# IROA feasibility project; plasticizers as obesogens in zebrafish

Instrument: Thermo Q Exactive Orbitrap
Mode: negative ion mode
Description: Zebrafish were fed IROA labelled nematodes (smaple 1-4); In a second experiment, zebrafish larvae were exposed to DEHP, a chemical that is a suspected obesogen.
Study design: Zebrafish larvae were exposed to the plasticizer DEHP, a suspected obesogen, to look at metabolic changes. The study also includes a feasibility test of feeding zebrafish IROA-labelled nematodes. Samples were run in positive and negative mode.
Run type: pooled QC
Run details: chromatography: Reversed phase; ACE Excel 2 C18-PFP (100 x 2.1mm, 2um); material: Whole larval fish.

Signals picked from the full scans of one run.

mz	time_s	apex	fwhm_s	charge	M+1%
141.092	506	1.5e6	2	1	10
253.069	506	1.4e6	3	1	15
254.994	506	2.3e6	4	1	10
217.108	506	1.0e6	2	1	12
242.996	506	6.3e5	2	-	-
162.839	506	3.3e6	3	-	-
164.836	506	1.0e6	3	-	-
91.003	507	3.3e6	481	1	3
231.124	508	3.3e6	2	1	12
200.129	509	9.4e5	2	1	12
300.069	510	1.8e6	2	1	12
232.083	511	5.1e7	2	1	10
158.009	511	9.0e6	2	1	6
115.004	511	7.7e5	2	1	5
159.102	511	1.5e6	2	1	8
217.108	512	1.0e7	2	1	11
285.095	512	7.2e5	2	1	14
283.082	512	6.3e5	2	1	15
151.040	513	9.4e5	2	1	8
173.082	514	6.0e7	2	1	9
195.064	514	4.4e6	2	1	10
369.153	514	9.1e5	2	1	19
257.033	514	6.9e5	2	1	12
153.019	515	3.3e6	3	1	8
203.001	515	2.3e6	2	1	8
217.108	517	6.0e6	2	1	11
230.997	517	2.4e6	2	1	9
174.956	520	2.5e6	19	-	-
246.074	521	4.0e6	2	2	26
159.102	521	7.6e5	2	1	8
199.097	524	1.1e6	2	1	11
165.056	524	1.7e6	3	1	9
245.048	525	6.1e5	2	1	11
217.108	526	8.8e7	2	1	11
285.095	526	4.3e6	3	1	13
113.024	526	3.7e6	2	1	6
253.085	526	1.4e6	2	1	11
435.223	526	1.4e6	2	1	23
457.207	526	1.2e6	2	1	24
171.103	526	6.5e5	2	1	12
206.082	526	1.4e6	2	1	12
171.103	530	5.8e5	2	1	10
259.010	530	1.3e6	2	2	23
255.086	531	4.0e6	2	1	14
385.169	531	6.9e5	2	1	21
266.017	533	2.1e6	2	2	22
385.169	534	6.1e5	2	-	-
224.061	535	3.0e7	2	2	23
258.054	535	1.3e6	2	2	24
225.059	535	2.8e6	2	2	20
194.046	537	2.3e6	2	1	10
165.056	537	2.1e6	2	1	9
232.059	537	7.7e5	2	2	21
245.139	539	7.5e5	2	1	13
225.070	540	3.6e6	2	2	22
197.082	541	6.3e5	2	1	12
289.166	541	1.1e7	2	1	17
357.153	541	9.2e5	2	1	16
185.082	542	1.5e6	3	1	10
215.001	542	1.1e6	2	1	10
173.118	542	7.9e5	2	1	10
171.103	544	1.1e6	2	1	11
201.023	544	8.4e5	2	1	9
345.154	544	5.9e5	2	1	16
224.061	545	9.2e6	3	2	23
225.059	545	7.8e5	2	2	23
226.018	545	1.2e6	2	1	10
173.118	546	7.6e5	2	1	9
217.017	547	1.1e6	2	1	9
231.124	547	6.6e6	2	1	12
199.007	547	8.1e6	2	1	9
199.097	548	8.6e6	2	1	11
229.017	548	6.6e5	2	1	10
267.084	548	6.1e5	2	1	13
154.087	549	8.0e5	2	1	9
295.028	551	1.9e6	2	1	13
238.077	551	6.9e6	2	2	23
299.111	551	4.0e6	2	1	14
485.235	551	1.2e6	2	1	26
463.256	551	7.8e5	1	1	25
217.017	551	7.4e5	2	1	10
231.124	551	8.9e7	2	1	12
267.101	551	1.4e6	2	1	13
83.049	551	6.3e5	2	1	7
200.129	552	7.0e5	2	1	13
229.107	552	6.7e5	2	-	-
188.087	553	5.9e5	1	-	-
397.184	554	8.1e6	3	1	22
223.073	554	3.0e6	3	1	7
209.079	554	1.0e7	4	1	10
413.149	554	2.0e6	3	-	-
186.828	554	1.7e6	1	-	-
419.165	554	1.3e6	3	1	26
285.073	554	6.0e5	3	-	-
187.097	554	8.7e8	2	1	10
125.097	554	6.4e6	2	1	7
375.201	554	1.2e6	2	1	22
204.066	554	5.4e6	2	1	11
414.154	554	7.9e5	2	-	-
187.364	555	2.1e6	2	-	-
